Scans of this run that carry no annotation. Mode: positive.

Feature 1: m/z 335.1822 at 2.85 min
102.0497 22%
124.0827 36%
180.0753 18%
209.1005 19%
235.1209 28%
253.1283 16%
263.1141 35%
264.0970 18%
281.1258 100%
282.1266 21%

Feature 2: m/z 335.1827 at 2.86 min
72.0754 18%
84.0763 22%
110.0673 16%
120.0626 17%
124.0833 36%
235.1197 32%
253.1320 16%
263.1138 38%
264.1030 16%
281.1251 100%

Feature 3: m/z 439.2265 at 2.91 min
70.0606 39%
72.0754 31%
110.0674 100%
143.1164 27%
199.1076 19%
215.1381 55%
227.1012 24%
267.1088 24%
356.1450 17%
396.1511 19%

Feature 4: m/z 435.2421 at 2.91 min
70.0607 33%
110.0679 34%
140.0680 24%
185.0901 22%
203.1017 100%
211.1432 29%
231.0975 33%
244.1659 67%
325.1885 28%
358.2092 27%

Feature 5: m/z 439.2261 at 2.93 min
70.0599 21%
72.0758 19%
110.0680 100%
143.1152 18%
199.1069 22%
215.1388 59%
221.1031 23%
227.1044 31%
267.1090 15%
356.1456 29%

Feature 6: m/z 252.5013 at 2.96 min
70.0601 19%
84.0765 29%
86.0920 42%
116.0681 16%
129.0976 30%
130.0972 17%
175.1169 34%
223.1166 23%
241.1283 100%
242.1313 14%

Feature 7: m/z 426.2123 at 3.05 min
70.0608 39%
86.0920 27%
102.0513 37%
129.1000 32%
136.0743 62%
147.1102 38%
181.0591 29%
217.0825 40%
237.1221 76%
244.1663 100%

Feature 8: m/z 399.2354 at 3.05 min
70.0604 15%
84.0757 15%
86.0916 14%
113.0685 14%
115.0843 13%
129.0972 12%
209.0906 20%
268.1383 10%
286.1502 100%
399.2375 65%

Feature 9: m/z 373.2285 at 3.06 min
84.0759 57%
86.0921 47%
88.0355 6%
129.0990 100%
130.1059 6%
156.1023 13%
201.1225 44%
213.1229 8%
240.1331 30%
260.1962 11%

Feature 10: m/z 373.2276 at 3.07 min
84.0769 61%
86.0918 50%
110.0685 7%
129.0995 100%
141.1004 13%
156.0997 14%
201.1226 43%
240.1320 22%
243.1661 8%
260.1955 15%

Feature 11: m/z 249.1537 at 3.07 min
84.0766 100%
85.0358 17%
85.0801 12%
86.0929 33%
110.0220 9%
113.1024 9%
129.0995 70%
139.0855 9%
141.0984 8%
240.1322 20%

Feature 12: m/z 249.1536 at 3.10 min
84.0759 100%
86.0911 29%
96.0753 8%
101.1041 7%
110.0219 9%
113.1027 7%
120.0778 6%
129.0997 69%
130.1012 7%
240.1351 10%

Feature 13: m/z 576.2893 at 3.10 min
86.0921 26%
110.0671 100%
129.0989 20%
213.0846 20%
234.1432 22%
320.1710 25%
321.1773 25%
348.1702 40%
371.1560 19%
576.2864 18%

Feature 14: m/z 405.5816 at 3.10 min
70.0601 14%
84.0756 52%
86.0930 28%
110.0670 18%
129.1000 100%
130.1056 10%
136.0755 10%
197.1622 20%
227.1016 10%
240.1361 19%

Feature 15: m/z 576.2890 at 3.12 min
110.0676 100%
129.0998 21%
130.0840 16%
147.1104 22%
213.0864 15%
234.1432 15%
321.1762 18%
348.1675 43%
371.1566 20%
576.2892 18%

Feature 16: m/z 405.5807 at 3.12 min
84.0777 38%
86.0890 11%
110.0667 10%
120.0757 11%
129.0989 100%
136.0738 10%
145.0959 11%
187.1077 9%
240.1344 20%
269.1250 9%

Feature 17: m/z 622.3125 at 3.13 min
70.0591 20%
86.0929 15%
129.0993 22%
203.1012 100%
204.1057 15%
230.1133 17%
231.0970 24%
477.9955 15%
540.0058 26%
601.2878 11%

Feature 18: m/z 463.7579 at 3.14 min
70.0601 72%
86.0911 26%
110.0675 15%
129.0996 27%
136.0709 16%
173.0891 25%
201.0865 25%
215.1390 100%
340.1600 23%
357.1895 20%

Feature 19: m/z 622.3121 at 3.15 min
70.0599 23%
129.0988 19%
136.0581 17%
183.1476 19%
203.1009 100%
231.0964 24%
314.1353 14%
477.9880 13%
540.0103 44%
558.0186 19%

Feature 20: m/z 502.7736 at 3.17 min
84.0401 78%
86.0925 96%
101.0674 87%
118.0837 60%
157.1327 49%
187.1061 51%
280.1642 59%
345.1898 76%
446.2381 72%
474.2324 100%

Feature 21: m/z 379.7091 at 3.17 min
72.0744 16%
84.0762 17%
86.0910 11%
129.0990 25%
130.0833 16%
136.0731 100%
147.1111 39%
159.1114 51%
235.1413 24%
310.1774 23%

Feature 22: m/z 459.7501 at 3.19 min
74.0549 32%
86.0919 60%
112.0810 25%
113.0668 26%
130.0843 100%
157.0954 32%
175.1074 33%
203.1017 22%
269.1241 31%
458.2346 21%

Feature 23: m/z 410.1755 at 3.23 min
84.0388 19%
86.0926 45%
110.0680 29%
129.0999 51%
136.0750 24%
165.0537 17%
201.1222 100%
229.1538 22%
358.1846 23%
386.1808 35%

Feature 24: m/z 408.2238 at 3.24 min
86.0919 48%
110.0660 16%
129.0987 16%
132.0995 15%
136.0726 25%
156.0997 19%
201.1227 100%
272.1353 16%
358.1837 28%
386.1814 53%

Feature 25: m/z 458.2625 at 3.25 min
70.0605 28%
84.0759 19%
86.0929 23%
102.0518 17%
116.0657 13%
129.0988 29%
136.0742 20%
215.1373 100%
216.1420 13%
272.1582 16%

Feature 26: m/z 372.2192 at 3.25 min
70.0599 17%
84.0401 17%
84.0770 21%
86.0917 38%
110.0699 9%
129.0995 100%
173.1264 67%
186.1248 24%
229.1539 41%
230.1570 9%

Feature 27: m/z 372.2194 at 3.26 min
70.0599 34%
84.0765 19%
86.0923 74%
110.0670 20%
129.1001 100%
130.1019 13%
173.1269 78%
186.1222 42%
229.1538 56%
230.1572 16%

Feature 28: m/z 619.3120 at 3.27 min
70.0604 59%
150.0547 37%
167.0793 38%
185.0899 66%
189.0871 38%
201.1211 57%
251.1094 41%
286.1394 49%
435.1944 100%
540.0065 55%

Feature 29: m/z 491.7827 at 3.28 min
86.0916 100%
102.0496 27%
183.1479 50%
187.1439 29%
197.1288 32%
203.1015 39%
211.1446 36%
244.1650 88%
325.1863 43%
358.2090 28%

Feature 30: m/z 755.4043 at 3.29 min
200.1022 42%
230.1115 100%
314.1462 29%
325.1528 24%
327.2060 22%
343.1974 42%
385.2223 28%
413.2153 26%
498.3007 28%
526.2969 40%

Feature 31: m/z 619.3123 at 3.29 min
86.0919 60%
129.1002 59%
167.0796 38%
185.0920 39%
201.1212 64%
215.1386 37%
243.1374 53%
435.1956 61%
477.9957 47%
540.0086 100%

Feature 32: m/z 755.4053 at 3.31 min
214.1181 29%
230.1129 100%
297.1570 21%
314.1455 22%
327.2053 28%
343.1958 38%
385.2215 33%
413.2136 28%
498.3059 25%
526.2974 28%

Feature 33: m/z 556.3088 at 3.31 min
70.0607 11%
72.0768 11%
86.0919 21%
102.0510 15%
129.0995 13%
136.0740 18%
186.1231 15%
213.0877 18%
214.1184 36%
230.1134 100%

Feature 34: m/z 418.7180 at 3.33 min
84.0394 18%
86.0922 71%
101.0673 22%
102.0501 18%
110.0692 23%
120.0774 17%
129.0991 25%
143.1154 18%
172.0711 25%
187.1430 100%

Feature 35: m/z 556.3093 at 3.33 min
86.0917 24%
104.0498 20%
129.0982 18%
136.0703 14%
155.0785 15%
186.1200 18%
203.1214 29%
214.1159 34%
230.1125 100%
231.1176 16%

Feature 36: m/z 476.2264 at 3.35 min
84.0401 14%
84.0755 21%
86.0916 41%
102.0514 26%
120.0767 14%
129.0995 40%
147.1100 17%
187.0714 17%
201.1229 100%
294.1827 19%

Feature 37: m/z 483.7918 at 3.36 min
84.0761 24%
86.0929 37%
129.1000 77%
169.0945 35%
175.1171 18%
271.1754 16%
439.2639 17%
456.2938 100%
457.2981 30%
483.7882 14%

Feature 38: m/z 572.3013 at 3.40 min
70.0603 26%
129.0994 100%
140.0670 22%
203.1016 71%
216.1326 32%
230.1143 26%
231.0966 52%
240.1338 19%
313.1869 27%
442.2314 28%

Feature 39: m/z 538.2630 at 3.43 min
70.0592 40%
110.0691 30%
120.0786 100%
129.0976 28%
136.0738 18%
157.0985 27%
177.1004 54%
205.0958 20%
235.1073 48%
513.3153 21%

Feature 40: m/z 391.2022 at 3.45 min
86.0919 15%
104.0486 21%
120.0768 11%
127.0834 100%
130.0665 7%
132.0978 15%
143.1158 30%
175.0880 62%
189.1212 16%
203.0830 14%

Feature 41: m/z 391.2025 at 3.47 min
70.0598 36%
86.0921 22%
104.0491 33%
127.0840 94%
132.0995 19%
136.0731 61%
143.1154 26%
175.0880 54%
189.1225 28%
229.1547 100%

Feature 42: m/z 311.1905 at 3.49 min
86.0920 54%
110.0679 100%
157.1313 22%
162.0999 15%
166.0594 33%
181.1073 22%
207.1236 24%
209.1025 17%
235.1181 59%
236.1218 8%

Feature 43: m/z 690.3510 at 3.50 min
157.0966 17%
157.1309 24%
185.0912 30%
185.1272 36%
251.1055 36%
268.1296 38%
286.1403 18%
435.1932 100%
436.1944 25%
506.2289 23%

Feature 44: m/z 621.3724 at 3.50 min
86.0907 23%
120.0768 29%
207.1245 22%
235.1187 100%
306.1552 26%
340.1960 30%
350.1859 24%
437.2519 58%
540.0075 43%
558.0153 30%

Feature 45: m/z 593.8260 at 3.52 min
74.0548 25%
84.0402 34%
84.0756 49%
86.0924 39%
101.0662 31%
102.0517 26%
118.0827 25%
129.0988 62%
183.1118 42%
229.1174 100%

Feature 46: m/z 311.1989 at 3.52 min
72.0760 21%
84.0761 39%
86.0922 31%
110.0673 34%
120.0774 12%
129.0989 100%
136.0738 39%
166.0588 14%
209.1009 10%
235.1201 17%

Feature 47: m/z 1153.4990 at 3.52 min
294.1475 14%
432.1367 34%
644.2948 27%
648.2137 14%
731.3246 15%
860.3619 38%
941.3463 23%
988.4205 29%
989.4233 13%
1153.4972 100%

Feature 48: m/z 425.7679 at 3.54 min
86.0929 27%
102.0502 9%
110.0678 100%
158.0912 10%
175.1167 13%
178.1335 11%
214.1537 13%
223.1553 19%
242.1505 15%
251.1484 9%

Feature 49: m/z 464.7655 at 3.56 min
84.0407 22%
86.0916 100%
101.0665 15%
132.1003 41%
143.1148 45%
253.1659 30%
313.2334 14%
369.1553 20%
385.2207 31%
454.2415 15%

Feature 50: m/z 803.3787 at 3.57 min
185.0915 43%
242.1133 47%
245.0763 43%
311.1358 71%
371.1211 47%
415.2563 100%
424.2201 44%
555.2057 52%
573.2161 39%
668.2947 48%

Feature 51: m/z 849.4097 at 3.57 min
110.0678 37%
213.0881 15%
314.1343 17%
320.1723 19%
348.1679 73%
349.1724 17%
502.2518 56%
503.2583 13%
560.2468 15%
849.4097 100%

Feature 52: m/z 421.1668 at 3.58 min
70.0602 21%
86.0933 18%
110.0674 17%
114.0535 17%
120.0782 100%
166.0844 28%
172.0692 15%
187.1435 99%
188.1476 18%
215.1337 20%

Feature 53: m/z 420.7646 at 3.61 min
70.0597 25%
84.0754 18%
86.0927 54%
129.0995 51%
136.0732 31%
155.0800 59%
199.1818 28%
218.1488 19%
284.1246 100%
397.2076 23%

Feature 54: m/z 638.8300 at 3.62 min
86.0914 26%
101.0687 26%
173.0923 14%
201.1222 100%
215.1377 27%
226.0815 20%
229.1145 19%
244.0936 16%
280.1302 15%
328.1301 17%

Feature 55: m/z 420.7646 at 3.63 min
70.0605 24%
84.0767 23%
86.0919 100%
129.0989 35%
143.1151 30%
147.1101 23%
155.0787 54%
199.1790 30%
218.1501 26%
284.1234 72%

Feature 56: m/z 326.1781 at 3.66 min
70.0600 23%
74.0561 43%
84.0394 21%
86.0911 35%
112.0821 26%
175.1187 28%
201.1225 100%
253.1673 27%
288.2034 69%
305.1604 41%

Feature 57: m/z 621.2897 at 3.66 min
129.0994 51%
136.0726 41%
217.0802 100%
226.1539 60%
237.1213 51%
245.0763 59%
265.1213 37%
328.1136 37%
355.2009 72%
540.0049 43%

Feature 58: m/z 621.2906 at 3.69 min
84.0768 24%
86.0924 54%
110.0665 38%
129.1011 48%
136.0728 40%
201.1246 57%
215.1390 44%
477.9887 38%
540.0078 100%
558.0123 42%

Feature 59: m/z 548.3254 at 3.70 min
70.0609 24%
86.0923 100%
183.1466 23%
199.1800 70%
203.1017 27%
227.1753 20%
231.0982 25%
244.1635 51%
325.1866 43%
358.2096 27%

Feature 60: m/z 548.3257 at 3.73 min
70.0607 26%
86.0920 100%
136.0729 40%
145.0943 29%
173.0915 49%
199.1791 57%
203.1022 35%
244.1660 49%
302.1353 36%
325.1873 42%

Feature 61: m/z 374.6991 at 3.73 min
70.0605 30%
84.0398 25%
84.0758 23%
86.0924 26%
120.0778 43%
129.0997 97%
172.0572 19%
181.0585 27%
217.0832 36%
229.1541 100%

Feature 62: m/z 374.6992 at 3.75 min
70.0605 34%
84.0398 25%
84.0767 22%
86.0911 25%
88.0342 16%
102.0503 15%
120.0784 39%
129.0995 100%
181.0616 21%
229.1553 70%

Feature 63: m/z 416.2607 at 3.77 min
70.0599 39%
86.0919 51%
110.0680 64%
129.0998 62%
155.0790 37%
156.0751 100%
225.1700 40%
242.1968 46%
355.2823 69%
383.2782 65%

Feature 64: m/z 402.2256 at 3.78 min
86.0928 41%
113.0676 13%
120.0773 18%
173.1278 100%
185.1018 44%
195.1082 19%
203.1018 18%
237.1331 36%
254.1609 40%
373.2326 19%

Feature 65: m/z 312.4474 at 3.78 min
70.0598 68%
86.0923 82%
110.0684 86%
112.0820 36%
129.1001 41%
156.0750 100%
157.1062 60%
225.1709 45%
242.1984 63%
270.1946 53%

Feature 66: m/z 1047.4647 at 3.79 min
129.1001 37%
244.1304 14%
344.1265 20%
415.1661 17%
585.2535 12%
675.3036 38%
676.3069 18%
677.3078 11%
716.2859 16%
1047.4617 100%

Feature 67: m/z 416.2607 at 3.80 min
70.0600 44%
86.0920 77%
110.0680 78%
129.0995 58%
156.0755 100%
225.1712 55%
242.1979 49%
270.1935 49%
355.2832 97%
383.2797 53%

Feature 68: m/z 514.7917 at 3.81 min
86.0924 100%
102.0509 26%
120.0777 23%
186.1227 30%
201.1219 15%
214.1180 15%
215.1379 57%
243.1325 28%
244.0919 26%
357.1812 15%

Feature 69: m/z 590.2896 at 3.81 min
136.0727 100%
137.0745 10%
165.0523 19%
182.0806 43%
193.0982 17%
239.1112 53%
322.1529 30%
340.1626 34%
421.2206 20%
439.2315 20%

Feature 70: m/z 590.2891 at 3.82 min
86.0909 14%
136.0734 100%
165.0528 14%
173.1280 10%
182.0790 38%
193.0980 12%
239.1115 61%
322.1515 20%
340.1624 27%
439.2323 16%

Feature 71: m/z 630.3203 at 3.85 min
70.0607 13%
84.0777 10%
86.0922 13%
129.0981 25%
136.0738 100%
137.0779 13%
226.1178 11%
265.1191 19%
281.1504 14%
584.2698 10%

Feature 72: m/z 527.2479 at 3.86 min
70.0596 10%
86.0926 18%
110.0691 6%
120.0765 9%
127.0895 5%
129.0997 12%
201.1179 5%
276.0428 100%
277.0453 7%
300.1558 12%

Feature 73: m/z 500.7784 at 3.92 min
70.0604 39%
86.0927 36%
120.0769 20%
129.1001 46%
159.0899 99%
173.1271 96%
185.0899 21%
201.1212 28%
215.1385 100%
298.1568 35%

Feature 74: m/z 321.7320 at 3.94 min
84.0759 14%
86.0922 100%
129.0998 12%
130.0843 24%
143.1156 42%
147.1110 41%
199.1795 29%
225.0979 13%
227.1753 17%
246.1825 19%

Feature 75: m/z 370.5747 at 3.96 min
70.0603 39%
86.0920 99%
129.0996 40%
155.0801 67%
157.1059 50%
225.1707 49%
242.1972 85%
270.1916 62%
284.1247 60%
355.2841 100%

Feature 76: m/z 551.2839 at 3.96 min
86.0927 18%
113.0671 20%
120.0767 16%
166.0848 21%
201.1218 100%
202.1253 14%
229.1187 20%
297.1571 16%
306.1457 22%
496.3643 14%

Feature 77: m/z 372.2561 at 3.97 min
86.0915 83%
129.1003 47%
147.1105 37%
155.0798 64%
157.1061 51%
225.1703 60%
242.1981 79%
270.1919 67%
284.1249 68%
355.2821 100%

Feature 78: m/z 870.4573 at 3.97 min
213.0881 14%
270.1072 19%
287.1361 24%
398.1688 100%
399.1716 18%
497.2357 40%
628.3303 85%
629.3365 30%
640.2990 14%
870.4525 17%

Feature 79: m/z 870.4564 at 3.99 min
270.1108 17%
287.1346 31%
398.1689 100%
399.1688 18%
469.2414 18%
497.2321 38%
628.3326 89%
629.3358 28%
640.2919 18%
739.3601 17%

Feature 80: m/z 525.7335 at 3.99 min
84.0757 29%
104.0502 40%
129.0997 82%
130.0630 71%
159.0895 100%
169.0743 29%
199.0853 29%
240.1340 41%
260.1971 37%
273.1339 44%

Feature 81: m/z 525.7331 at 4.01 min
84.0765 63%
104.0493 57%
129.0989 100%
130.0620 97%
159.0892 84%
169.0747 40%
199.0858 34%
240.1334 39%
260.1969 41%
273.1342 49%

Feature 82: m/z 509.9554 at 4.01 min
70.0595 15%
84.0760 39%
86.0921 32%
102.0505 24%
129.0987 100%
186.1225 30%
226.1173 43%
314.1964 17%
386.1806 54%
487.2223 15%

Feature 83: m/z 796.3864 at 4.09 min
86.0917 18%
187.1070 50%
215.1378 13%
288.1554 19%
300.1557 100%
301.1598 13%
399.2265 60%
500.2734 13%
512.3123 14%
613.3571 17%

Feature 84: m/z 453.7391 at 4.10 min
86.0923 68%
120.0779 100%
175.1179 30%
185.0551 35%
202.0814 41%
230.0767 39%
288.2033 29%
304.1617 39%
417.2493 34%
451.2311 79%

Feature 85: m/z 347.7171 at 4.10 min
86.0920 66%
110.0679 80%
132.0991 21%
178.1320 21%
223.1549 93%
233.1397 14%
251.1505 100%
252.1527 14%
302.1611 23%
344.1735 32%

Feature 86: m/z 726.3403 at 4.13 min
84.0772 20%
129.0988 100%
226.1173 26%
240.1334 22%
244.1290 22%
294.1849 16%
344.1277 18%
415.1703 14%
544.2146 25%
726.3414 16%

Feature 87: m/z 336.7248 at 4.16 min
74.0558 16%
86.0919 41%
132.0997 18%
169.1069 23%
197.1008 19%
214.1310 28%
282.1938 28%
299.2195 100%
300.2207 23%
327.2144 37%

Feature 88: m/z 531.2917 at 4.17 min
70.0598 20%
84.0408 13%
86.0923 12%
101.0669 12%
120.0776 41%
215.1384 100%
314.1459 11%
331.1733 11%
442.2022 10%
459.2325 10%

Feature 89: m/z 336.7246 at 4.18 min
86.0919 54%
132.1012 12%
169.1092 12%
186.1349 13%
187.1395 12%
197.1024 36%
214.1286 27%
299.2210 100%
300.2224 15%
327.2160 41%

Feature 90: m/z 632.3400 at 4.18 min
130.0612 15%
159.0896 34%
187.0859 17%
201.1217 14%
219.1340 14%
227.1533 15%
255.1488 31%
272.1747 100%
273.1781 21%
315.1647 15%

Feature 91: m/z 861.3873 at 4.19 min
70.0595 7%
86.0920 18%
112.0846 6%
120.0776 18%
130.0611 9%
136.0734 24%
141.1020 6%
159.0892 31%
857.1268 7%
861.3861 100%

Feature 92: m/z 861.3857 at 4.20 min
70.0605 12%
86.0921 21%
112.0835 11%
120.0774 19%
130.0620 11%
136.0732 22%
159.0900 26%
854.3919 6%
856.8810 7%
861.3851 100%

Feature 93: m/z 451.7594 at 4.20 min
70.0602 12%
86.0925 32%
173.1266 100%
185.1007 22%
237.1348 26%
254.1614 47%
302.1697 14%
373.2345 16%
384.2032 12%
401.2301 23%

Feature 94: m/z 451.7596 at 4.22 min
70.0602 22%
86.0920 50%
173.1265 100%
185.1006 23%
237.1336 28%
254.1608 51%
259.1559 11%
302.1719 13%
373.2340 15%
401.2296 12%

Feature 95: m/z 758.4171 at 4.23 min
70.0600 11%
86.0926 33%
120.0793 8%
132.0986 10%
155.0773 8%
187.1052 100%
188.1112 14%
288.1546 14%
300.1563 10%
589.2766 9%

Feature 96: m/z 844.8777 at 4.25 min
70.0605 10%
86.0918 17%
112.0837 7%
120.0778 19%
130.0616 7%
136.0734 18%
159.0898 25%
832.3763 6%
843.1254 52%
843.3761 100%

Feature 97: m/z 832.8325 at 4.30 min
70.0602 12%
72.0767 6%
86.0925 11%
229.1171 11%
229.1542 100%
230.1566 15%
245.0755 9%
409.1741 9%
455.1775 16%
541.2249 8%

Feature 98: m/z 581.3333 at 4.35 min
84.0401 31%
86.0919 88%
129.0997 100%
186.1217 51%
200.1022 48%
212.1021 100%
226.1197 55%
229.1559 35%
233.1481 30%
325.1871 58%

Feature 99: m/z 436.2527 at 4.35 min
84.0762 33%
86.0913 24%
102.0517 31%
129.0993 100%
186.1232 32%
209.0939 20%
226.1216 44%
271.1496 30%
314.1958 26%
386.1785 62%

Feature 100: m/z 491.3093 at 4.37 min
86.0926 100%
102.0511 24%
155.0792 41%
225.1707 67%
253.1658 30%
284.1251 45%
355.2823 35%
366.2504 35%
383.2811 40%
468.3686 59%

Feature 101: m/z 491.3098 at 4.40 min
70.0595 24%
86.0923 100%
155.0790 33%
225.1705 68%
253.1663 34%
284.1252 41%
355.2820 35%
366.2520 25%
383.2794 42%
468.3663 79%

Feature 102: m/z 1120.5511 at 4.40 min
251.1020 12%
380.1459 35%
398.1679 31%
497.2352 27%
628.3295 100%
629.3329 30%
741.4130 16%
890.3894 15%
989.4599 13%
1120.5509 26%

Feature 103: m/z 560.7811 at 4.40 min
86.0918 19%
132.0996 17%
136.0722 19%
213.0881 20%
223.1070 100%
251.1031 41%
270.1080 15%
287.1370 27%
380.1460 29%
398.1674 29%

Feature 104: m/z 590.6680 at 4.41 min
86.0925 25%
120.0774 100%
121.0832 14%
129.0999 12%
233.1631 47%
244.0902 17%
261.1587 15%
443.2274 13%
573.3386 26%
574.3469 13%

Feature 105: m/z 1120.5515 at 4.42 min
251.1010 16%
380.1458 34%
398.1704 20%
493.2298 11%
497.2373 41%
628.3311 100%
629.3333 30%
741.4127 15%
890.3860 18%
1120.5503 20%

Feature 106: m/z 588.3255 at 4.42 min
86.0917 40%
120.0777 100%
199.1772 10%
231.0982 20%
233.1638 45%
244.0924 18%
261.1598 12%
344.1806 11%
460.2546 9%
573.3375 16%

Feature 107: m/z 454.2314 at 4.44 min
70.0605 27%
86.0924 100%
113.0688 20%
115.0826 23%
120.0771 54%
132.1010 29%
173.1278 47%
199.1808 28%
227.1750 32%
230.0781 46%

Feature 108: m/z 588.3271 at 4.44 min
86.0924 51%
120.0776 68%
199.1831 12%
201.1224 12%
203.1019 42%
227.1763 12%
231.0974 100%
233.1655 19%
343.1614 17%
344.1801 18%

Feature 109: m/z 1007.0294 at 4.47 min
226.1183 11%
263.1372 14%
585.3050 40%
664.8594 9%
665.3616 11%
714.3798 8%
715.3867 10%
861.4537 9%
861.9609 10%
1007.0289 100%

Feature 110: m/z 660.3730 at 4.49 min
101.0676 76%
120.0778 20%
143.1157 38%
171.1105 51%
185.0907 25%
215.1381 100%
248.1404 22%
299.1714 98%
415.2556 35%
446.2398 20%

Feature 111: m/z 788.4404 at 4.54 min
86.0923 10%
145.0945 15%
173.0902 32%
215.1376 9%
243.1347 31%
302.1352 100%
303.1390 11%
387.2242 9%
415.2193 37%
528.3018 11%

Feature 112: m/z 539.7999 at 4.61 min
70.0595 14%
72.0759 36%
86.0909 33%
118.0834 17%
129.0987 36%
200.1363 17%
212.1026 76%
297.1569 100%
325.1538 41%
325.1837 20%

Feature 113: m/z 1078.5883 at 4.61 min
212.1008 30%
297.1546 35%
297.1914 25%
325.1521 31%
325.1867 47%
438.2368 42%
453.2472 53%
641.3624 100%
642.3616 24%
762.4130 28%

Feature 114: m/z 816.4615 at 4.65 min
86.0915 31%
159.0901 33%
272.1769 100%
287.1722 23%
297.1564 38%
300.1698 43%
315.1669 44%
428.2504 25%
483.2354 22%
501.2469 27%

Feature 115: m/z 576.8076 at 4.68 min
72.0759 11%
86.0930 6%
120.0777 100%
121.0802 7%
159.0905 7%
219.1492 32%
230.0764 14%
247.1430 9%
271.1789 7%
564.3173 16%

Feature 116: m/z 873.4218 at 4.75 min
86.0913 23%
273.0692 16%
388.1006 73%
389.1038 17%
473.1852 35%
501.1841 89%
502.1839 15%
572.2229 100%
573.2251 31%
643.2535 20%

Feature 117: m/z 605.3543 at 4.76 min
70.0594 26%
84.0764 56%
86.0920 100%
110.0674 96%
120.0777 95%
129.1002 68%
159.0896 25%
186.1217 26%
200.1369 22%
223.1548 27%

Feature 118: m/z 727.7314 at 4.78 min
86.0923 36%
120.0775 36%
136.0724 25%
187.1431 100%
188.1467 12%
215.1401 18%
230.0737 25%
293.1113 14%
349.1541 18%
377.1501 28%

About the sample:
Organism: Homo sapiens
Mass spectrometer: maXis
Clinical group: cystic fibrosis
Method: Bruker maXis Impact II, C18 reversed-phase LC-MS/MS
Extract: ethyl acetate and methanol
Material: sputum
Study: Longitudinal CF Sputum Samples
